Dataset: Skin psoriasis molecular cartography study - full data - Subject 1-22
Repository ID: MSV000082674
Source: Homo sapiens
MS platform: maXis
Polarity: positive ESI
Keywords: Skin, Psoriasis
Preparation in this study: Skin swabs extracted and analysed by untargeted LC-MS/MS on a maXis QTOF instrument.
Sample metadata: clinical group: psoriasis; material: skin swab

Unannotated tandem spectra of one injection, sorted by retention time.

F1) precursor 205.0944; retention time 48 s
144.0782: 15.7
145.9541: 12.8
147.0591: 9.5
159.0913: 13.2
170.1096: 12.4
181.9523: 13.8
186.0155: 9.3
186.9517: 9.7
188.0711: 100.0
189.0765: 13.4
189.9671: 4.1

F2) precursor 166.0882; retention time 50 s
103.0551: 2.1
120.0806: 86.8
121.0811: 6.9
149.0577: 5.9
166.0865: 100.0

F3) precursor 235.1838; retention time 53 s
86.0996: 8.3
101.0067: 1.9
102.0246: 13.6
127.0339: 6.3
130.9786: 5.2
161.0939: 5.9
207.0553: 4.4
217.1045: 11.6
229.9973: 6.3
235.1820: 100.0

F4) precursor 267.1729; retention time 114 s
107.0726: 13.2
115.0793: 10.1
118.0555: 7.3
131.0461: 2.9
160.1113: 10.1
175.1066: 3.5
198.0042: 3.3
249.2612: 10.2
250.1385: 10.2
257.9957: 7.3
267.1693: 100.0

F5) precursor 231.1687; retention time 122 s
132.1030: 13.8
139.0760: 10.8
144.9885: 10.2
163.0003: 8.2
177.0932: 13.2
181.0181: 7.6
185.1605: 6.8
205.0278: 13.8
231.1723: 100.0

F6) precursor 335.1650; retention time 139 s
130.0628: 31.5
130.0862: 47.6
131.9002: 29.0
132.1060: 12.9
167.1328: 10.5
219.1218: 56.5
234.9310: 28.2
247.0771: 53.2
291.0926: 20.2
292.1138: 43.5
292.9660: 43.5
331.2184: 100.0
333.2705: 12.9

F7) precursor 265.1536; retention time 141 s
116.0727: 10.7
120.0858: 14.1
130.0469: 18.7
151.1454: 6.9
166.0864: 8.9
167.0793: 10.5
172.0889: 7.7
178.0255: 13.9
197.0106: 8.7
199.0231: 9.5
205.0048: 8.3
247.1235: 18.2
249.0639: 9.3
265.1572: 100.0

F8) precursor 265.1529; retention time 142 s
120.0760: 62.5
157.0797: 36.9
166.0902: 100.0
173.1606: 19.9
185.0850: 21.6
202.1237: 21.0
220.1540: 31.2
237.0761: 44.3
237.1595: 21.0
249.1079: 21.6

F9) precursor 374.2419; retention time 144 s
89.0600: 9.1
116.9584: 4.2
133.0835: 13.6
145.0866: 11.9
208.1232: 8.0
219.1445: 12.6
273.8859: 17.3
313.0493: 11.7
313.2025: 10.5
315.0497: 6.8
339.1905: 15.2
357.2102: 100.0
357.3130: 4.2
358.2282: 19.4

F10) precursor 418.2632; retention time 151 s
133.0834: 10.7
145.0838: 12.0
175.2283: 5.0
182.0442: 8.9
189.1144: 7.4
208.0980: 8.8
240.1488: 10.3
295.1761: 14.8
314.2029: 10.7
319.0333: 8.8
370.8770: 7.7
381.0866: 6.5
401.2416: 100.0
402.2481: 21.8
403.2336: 8.1
418.2651: 25.1

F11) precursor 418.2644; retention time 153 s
101.0623: 6.5
133.0833: 3.6
145.0852: 7.1
195.1250: 3.1
207.1239: 3.4
221.1368: 4.7
233.1363: 6.2
251.1455: 6.7
261.8032: 4.1
313.1824: 5.8
358.2096: 3.5
358.9197: 2.7
401.2370: 100.0
402.2378: 12.1
418.2643: 11.4

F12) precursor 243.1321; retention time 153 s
86.0967: 15.3
132.1061: 31.9
141.0937: 20.9
168.1450: 9.1
175.0385: 16.3
181.0501: 11.6
197.0917: 9.8
197.1334: 75.1
198.1086: 7.0
198.1385: 7.9
217.1420: 14.4
224.9912: 9.8
225.1405: 10.0
225.1573: 12.1
243.1302: 100.0

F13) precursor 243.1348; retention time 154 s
84.0407: 10.2
86.1017: 15.0
132.0980: 28.1
167.0686: 12.0
169.0650: 10.5
178.9610: 8.3
181.0509: 12.8
181.1588: 6.8
193.0388: 10.9
197.0499: 3.3
197.1280: 100.0
205.0151: 13.5
207.1014: 20.5
213.0211: 11.1
220.2744: 3.9
225.1340: 6.5

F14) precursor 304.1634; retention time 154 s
87.0998: 18.5
127.0935: 43.7
129.0564: 37.8
188.0691: 92.4
189.0751: 61.4
205.0949: 100.0
206.0976: 40.3
231.1577: 35.3
249.1087: 16.0
252.0781: 21.8
287.1320: 25.2

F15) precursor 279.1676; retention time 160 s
86.0921: 100.0
149.0142: 78.1
159.0851: 90.5
175.0650: 74.0
205.0810: 97.3
214.0393: 54.8
233.1369: 91.9
243.1636: 94.5
250.9384: 54.8
255.0426: 86.4

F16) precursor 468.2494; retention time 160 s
104.0562: 8.3
110.0720: 8.4
209.0770: 4.0
238.0089: 4.5
268.0814: 6.6
289.0283: 3.8
301.1687: 5.0
308.0477: 6.9
325.0698: 4.6
356.9025: 3.1
363.9937: 5.8
377.0648: 3.9
385.1960: 4.3
444.9724: 3.7
453.2378: 5.8
453.3067: 5.0
462.1729: 2.6
462.4462: 3.4
468.2476: 100.0

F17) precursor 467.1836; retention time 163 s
111.0787: 53.3
153.1259: 100.0
169.0296: 39.3
171.0674: 37.8
189.0175: 38.5
215.0429: 57.1
215.1382: 35.6
283.1156: 25.2
295.1232: 23.0
297.2010: 10.4
315.1941: 17.0
362.9522: 33.4
388.1914: 33.4
389.8540: 36.3
401.1432: 31.1
412.2063: 49.6
413.0840: 37.8

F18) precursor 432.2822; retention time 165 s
89.0606: 14.6
107.0673: 3.7
109.1088: 5.1
126.9669: 5.1
133.0845: 36.0
177.1103: 31.7
245.0763: 13.8
329.9043: 5.9
362.9389: 17.4
395.0970: 10.1
415.2589: 100.0
416.2525: 43.0
416.2914: 12.4
432.2801: 86.8

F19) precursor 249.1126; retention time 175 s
105.0681: 7.5
123.0948: 2.3
159.0847: 8.0
161.0922: 5.9
166.9990: 4.5
171.0909: 1.5
187.0701: 6.6
189.0919: 4.1
191.0697: 10.9
203.0650: 4.4
204.0733: 11.1
205.0445: 5.3
219.1901: 4.9
221.1138: 7.5
231.0976: 7.5
249.1143: 100.0

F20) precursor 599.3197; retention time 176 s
129.1025: 2.2
133.0841: 2.4
177.1187: 2.5
178.0544: 2.4
179.0549: 2.9
179.1187: 2.4
180.0909: 1.3
189.0864: 2.4
197.1283: 2.4
231.1042: 1.5
233.1144: 4.8
249.1081: 38.0
249.1646: 2.0
250.1077: 6.2
251.1349: 3.7
267.1201: 22.7
268.1221: 5.0
268.1639: 2.7
358.1356: 1.8
370.2308: 2.1
422.1940: 3.1
424.2124: 1.6
483.9860: 2.7
580.3687: 3.2
582.3365: 3.4
586.4914: 2.2
596.3918: 5.6
599.3212: 100.0

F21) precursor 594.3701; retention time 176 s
101.0600: 25.1
133.0867: 21.4
171.0985: 17.8
175.1022: 14.5
177.1109: 78.2
195.1277: 16.5
208.1497: 16.2
234.1340: 15.5
258.0988: 23.1
260.9554: 16.8
303.0463: 15.8
313.1359: 15.8
320.8510: 12.9
327.2018: 20.1
329.0383: 14.5
353.1766: 14.5
371.2274: 13.9
427.2587: 45.2
445.2621: 13.2
532.2758: 16.2
533.3158: 21.4
561.1674: 14.2
575.9987: 24.8
577.3450: 100.0
578.3444: 17.2
578.3731: 23.1
579.3283: 16.8
594.3722: 99.3

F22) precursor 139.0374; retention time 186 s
97.9893: 7.0
121.0288: 64.4
122.0298: 11.0
139.0385: 100.0

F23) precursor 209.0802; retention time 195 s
93.0695: 17.1
133.1025: 14.5
150.0675: 6.4
162.0053: 15.2
173.0563: 12.6
177.0561: 39.0
178.0637: 12.4
186.9582: 9.8
191.0716: 49.3
206.0264: 12.9
209.0836: 100.0

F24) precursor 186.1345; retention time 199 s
115.0768: 21.6
142.0972: 22.4
145.0999: 13.3
146.1063: 16.6
160.0901: 20.2
163.1139: 100.0
167.0658: 16.3
167.0999: 12.5
181.1236: 25.5
181.9520: 19.4
186.1329: 37.9

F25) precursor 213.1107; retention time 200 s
93.0707: 19.0
143.9957: 18.1
158.0208: 17.2
162.0083: 25.1
176.0415: 16.7
177.1251: 19.6
213.1096: 100.0

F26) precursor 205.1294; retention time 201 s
179.1177: 14.7
185.0352: 10.9
186.9492: 12.7
187.1179: 16.0
205.1330: 100.0

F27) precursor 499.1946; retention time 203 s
197.0739: 5.8
229.8161: 2.6
239.1429: 8.4
242.0888: 8.6
256.1111: 6.5
275.1276: 4.9
283.1474: 4.8
293.9063: 4.6
305.1454: 9.0
310.0393: 10.3
313.0883: 6.2
321.1414: 8.3
379.2039: 5.5
391.1866: 6.1
397.2324: 6.5
412.1960: 3.9
435.1621: 8.4
454.9225: 2.8
457.8585: 3.5
461.3000: 5.5
464.2277: 8.6
479.1342: 4.9
479.2253: 5.4
480.1511: 3.3
481.1652: 9.3
496.3101: 5.4
497.2667: 7.0
499.1883: 100.0

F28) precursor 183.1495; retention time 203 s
156.1384: 100.0
157.1380: 14.5
159.9683: 50.8
165.0911: 27.3

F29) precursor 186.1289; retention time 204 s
127.0945: 7.3
145.0987: 4.3
159.0079: 12.0
163.1146: 100.0
164.1147: 8.0
167.0952: 4.0
180.9647: 3.6
181.1253: 24.8
182.1194: 4.5
186.1288: 20.3

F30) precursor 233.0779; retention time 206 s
134.0129: 11.5
233.0786: 100.0

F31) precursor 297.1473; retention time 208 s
109.0670: 15.7
124.0793: 11.0
131.0479: 20.1
193.9359: 9.8
194.0820: 17.4
203.0834: 9.8
209.0904: 14.7
213.0947: 19.1
215.1013: 18.6
217.0739: 13.7
219.0819: 22.8
221.0849: 12.5
223.0784: 18.9
224.0900: 10.8
226.1467: 11.8
227.0654: 13.0
231.0721: 11.8
237.0898: 16.7
238.0994: 12.5
244.0900: 13.7
245.1234: 17.2
250.9403: 10.3
251.1075: 11.5
253.9891: 10.8
261.1896: 19.4
275.2570: 9.8
279.1431: 33.8
297.1509: 100.0

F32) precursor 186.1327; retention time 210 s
117.0714: 4.8
127.0944: 5.6
134.0156: 8.1
142.9643: 7.0
145.1022: 17.6
153.0141: 6.8
163.1183: 41.5
163.9423: 6.6
164.1099: 11.7
180.1101: 9.2
181.0992: 6.4
181.1246: 35.8
181.9534: 7.8
186.1297: 100.0

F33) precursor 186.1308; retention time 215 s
84.0463: 12.4
128.0907: 10.6
141.0797: 13.2
145.0987: 15.2
146.1022: 6.8
162.0080: 5.6
163.1123: 100.0
164.1186: 25.8
165.0174: 2.6
165.1201: 7.6
167.1068: 9.2
169.0916: 2.2
171.1124: 7.6
181.1272: 38.1
181.9484: 5.8
186.1313: 45.7

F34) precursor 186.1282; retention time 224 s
107.0539: 5.5
113.0953: 7.0
115.0550: 7.1
116.0000: 4.8
119.9768: 5.4
127.0895: 12.2
145.1058: 17.0
148.0042: 4.7
163.1140: 100.0
164.1136: 6.1
164.1299: 5.7
167.1070: 2.9
169.0805: 3.6
177.0155: 5.3
181.1245: 9.9
182.1267: 10.3
186.1292: 75.4

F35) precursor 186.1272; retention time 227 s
107.0555: 5.8
112.1078: 3.5
121.0682: 15.1
127.0933: 5.7
135.0841: 4.8
141.1313: 7.2
143.9887: 5.5
145.1002: 5.3
146.1093: 6.0
163.1140: 100.0
180.0173: 6.1
181.1258: 21.7
186.1309: 51.7

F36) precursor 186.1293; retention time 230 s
85.0502: 6.8
97.0518: 3.9
107.0547: 4.1
118.9696: 6.0
127.0924: 19.3
128.0927: 7.9
129.0589: 6.3
145.1032: 20.3
163.1138: 100.0
164.1130: 7.4
167.0728: 5.8
179.9749: 3.7
181.1266: 41.6
181.2206: 2.1
181.9557: 5.1
183.0826: 2.3
186.1296: 64.5

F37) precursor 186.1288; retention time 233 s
98.9775: 5.6
99.0597: 4.7
101.0443: 4.8
107.0490: 3.3
114.9722: 9.4
116.9943: 3.6
127.0952: 3.2
139.0775: 4.9
145.1040: 15.4
157.0824: 2.6
163.1142: 100.0
164.1167: 18.3
166.1156: 4.9
169.1033: 4.5
180.0151: 2.9
181.0923: 3.1
181.1260: 28.4
181.9447: 3.7
182.1231: 3.7
183.1195: 8.7
186.1308: 70.3

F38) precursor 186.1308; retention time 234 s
93.0342: 6.2
103.0583: 7.7
109.0685: 6.1
118.0824: 6.1
127.0953: 9.8
145.1052: 25.1
146.1129: 7.8
163.1142: 100.0
164.1153: 6.0
165.1049: 3.4
169.0805: 5.5
176.9918: 3.5
181.1239: 36.3
182.1241: 4.7
186.1322: 96.2

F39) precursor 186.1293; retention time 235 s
77.0057: 5.3
85.0662: 4.3
103.0556: 3.1
112.0900: 3.9
116.0615: 3.4
117.0643: 4.1
121.0650: 3.5
127.0783: 3.3
127.0963: 6.4
145.1053: 22.1
146.1094: 2.7
154.0568: 2.0
163.1156: 100.0
164.1204: 11.0
167.0747: 2.8
167.1027: 3.2
181.0760: 2.7
181.1032: 2.9
181.1273: 43.1
182.1207: 2.6
186.1306: 67.5

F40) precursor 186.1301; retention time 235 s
89.0436: 2.8
97.0462: 6.4
99.0678: 3.3
117.0685: 3.6
122.0642: 3.9
127.0909: 5.3
143.0745: 4.1
145.1050: 19.5
150.1024: 3.5
163.1149: 100.0
164.1143: 10.4
167.0930: 2.5
167.1124: 4.7
181.1245: 24.9
182.1301: 8.7
186.1298: 80.0

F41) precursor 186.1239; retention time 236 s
82.0716: 3.3
97.0459: 3.6
107.0522: 4.4
126.0328: 4.6
127.0946: 10.3
128.0971: 4.0
143.1048: 4.5
145.0991: 5.1
163.0857: 3.3
163.1135: 100.0
164.1163: 8.5
170.0577: 5.8
181.1224: 32.7
182.1273: 15.0

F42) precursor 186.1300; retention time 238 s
93.0661: 5.7
121.0761: 6.8
122.0668: 2.8
127.0935: 5.9
135.0829: 4.0
143.9951: 5.7
145.0118: 5.3
145.1016: 6.8
163.1158: 100.0
164.1167: 21.2
168.1067: 5.3
169.1189: 4.5
177.1339: 4.6
181.1250: 35.3
182.1246: 8.7
186.1302: 82.3

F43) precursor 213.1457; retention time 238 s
144.0001: 7.5
151.9998: 6.4
162.0075: 8.3
169.1571: 6.1
213.1434: 100.0

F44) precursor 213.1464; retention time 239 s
95.0517: 13.1
117.0711: 11.1
127.1100: 13.1
149.9383: 7.8
162.0110: 11.1
181.1202: 11.9
190.9754: 9.8
213.1461: 100.0

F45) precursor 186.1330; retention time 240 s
93.0352: 5.0
95.0189: 6.7
99.0588: 4.5
127.0949: 4.9
139.0756: 3.7
145.1093: 3.3
145.9306: 4.0
146.1100: 8.1
163.1141: 100.0
164.1149: 8.5
181.1241: 56.6
182.1277: 5.5
186.1300: 68.7

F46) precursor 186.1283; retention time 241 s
89.0430: 4.8
95.0109: 3.4
97.9930: 4.8
99.0610: 7.6
116.9867: 4.1
117.0690: 4.7
121.0740: 3.5
145.1004: 11.2
146.1071: 6.4
163.1140: 97.3
164.1166: 15.1
167.1086: 3.5
167.1378: 3.5
170.0570: 5.1
181.1237: 35.7
182.1187: 3.6
186.1304: 100.0

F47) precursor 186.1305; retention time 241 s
75.0265: 3.3
93.0358: 6.2
95.0866: 3.6
114.9713: 4.8
125.0371: 3.2
127.0962: 7.8
130.0509: 5.3
141.0607: 5.0
145.1038: 6.0
146.1012: 3.9
163.1147: 96.7
163.9318: 3.3
164.1172: 18.1
170.0577: 3.5
177.0196: 4.8
181.1254: 51.9
182.1232: 4.1
186.1317: 100.0

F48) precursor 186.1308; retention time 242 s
93.0344: 2.8
99.0594: 3.1
103.0556: 2.2
107.0470: 2.9
121.0633: 3.1
127.0919: 8.9
141.0937: 2.1
145.1067: 7.9
163.1146: 100.0
164.1145: 8.7
181.1226: 31.0
181.9475: 3.0
182.1254: 6.9
186.1301: 67.1

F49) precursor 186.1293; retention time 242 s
89.0448: 4.3
95.0129: 3.2
97.0999: 3.5
113.0315: 3.2
127.0945: 4.3
135.0862: 5.3
143.9941: 2.9
145.1059: 15.7
146.1072: 3.7
162.0087: 3.1
163.1139: 100.0
164.1137: 9.5
167.1082: 4.3
181.1270: 37.2
182.1193: 2.8
186.1308: 59.7

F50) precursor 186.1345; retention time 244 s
112.0049: 2.3
113.0597: 4.2
115.0603: 2.4
117.9852: 2.8
127.0914: 4.8
130.0543: 2.3
145.1028: 11.9
163.1143: 100.0
164.1193: 13.3
179.9741: 3.0
181.1226: 18.7
181.9459: 2.1
182.1257: 3.4
186.1314: 64.0

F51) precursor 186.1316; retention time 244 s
75.0239: 4.5
79.0192: 3.3
89.0396: 6.5
95.0137: 2.3
99.0625: 3.2
107.0528: 2.4
127.0931: 5.5
145.1006: 4.1
163.0360: 2.5
163.1142: 100.0
164.1112: 9.0
177.0125: 2.4
181.1224: 31.1
186.1303: 72.1
